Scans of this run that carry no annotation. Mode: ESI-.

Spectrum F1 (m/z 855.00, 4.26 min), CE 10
high (> 20 %):
303.20 / 312.96 / 336.96 / 341.04 / 397.02 / 428.85 / 458.94 / 493.01 / 532.78 / 538.95 / 564.85 / 590.89 / 614.93 / 630.88 / 650.95 / 714.90 / 814.89 / 834.80

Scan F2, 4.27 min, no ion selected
high (> 20 %):
428.57 / 540.26
mid (5–20 %):
322.97 / 358.26 / 480.22 / 490.44 / 510.45
low (≤ 5 %):
314.50

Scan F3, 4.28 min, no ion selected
high (> 20 %):
480.32 / 540.48
mid (5–20 %):
315.00 / 333.00 / 444.50

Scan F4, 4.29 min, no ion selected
high (> 20 %):
540.45
mid (5–20 %):
359.15 / 398.46 / 444.25 / 452.27 / 468.75 / 480.11 / 490.00

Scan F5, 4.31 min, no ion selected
high (> 20 %):
540.29
mid (5–20 %):
319.25 / 359.05 / 480.19
low (≤ 5 %):
391.00 / 443.89

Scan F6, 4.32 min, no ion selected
high (> 20 %):
480.10 / 540.34
mid (5–20 %):
319.37 / 358.77 / 368.67 / 401.00 / 444.18 / 532.67
low (≤ 5 %):
428.71

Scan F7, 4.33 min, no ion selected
high (> 20 %):
480.41 / 540.28
mid (5–20 %):
489.00

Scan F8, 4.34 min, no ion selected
high (> 20 %):
480.18 / 540.25
mid (5–20 %):
335.40 / 359.40 / 403.00 / 444.69
low (≤ 5 %):
633.75

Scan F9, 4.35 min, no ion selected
high (> 20 %):
480.47 / 540.15
mid (5–20 %):
338.38 / 418.75 / 444.67
low (≤ 5 %):
368.20 / 490.33

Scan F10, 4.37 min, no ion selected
high (> 20 %):
480.37 / 540.24
mid (5–20 %):
314.71 / 320.27 / 341.27 / 358.86 / 368.90 / 382.12 / 401.64 / 424.90 / 438.50 / 444.09

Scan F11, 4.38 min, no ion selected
high (> 20 %):
480.26 / 540.26
mid (5–20 %):
358.57 / 387.24 / 444.58

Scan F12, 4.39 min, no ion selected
high (> 20 %):
480.30 / 540.15
mid (5–20 %):
358.77 / 389.87 / 427.83
low (≤ 5 %):
452.44

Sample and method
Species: Mus musculus
MS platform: ABI Sciex 5500 QTrap
Study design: Lipidomics of mouse embryonic lenses at E18.5 comparing Gpx4 knockout with wild type to test how GPX4 loss affects phospholipids and oxidized phospholipids. Four pooled lens samples per genotype were each acquired with three scan types.
Preparation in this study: Lens homogenized in PBS, chloroform/methanol extraction with NaCl phase separation, dried organic phase reconstituted in chloroform/methanol; reversed-phase C18 LC, negative mode on ABI Sciex 5500 QTrap (EMS with IDA, precursor scans).
Run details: time: embryonic day 18.5; material: embryonic eye lens; method: precursor scan 255, negative mode, C18; genotype: Gpx4 knockout
Dataset: Deficiency in glutathione peroxidase 4 (GPX4) results in abnormal lens development and newborn cataract
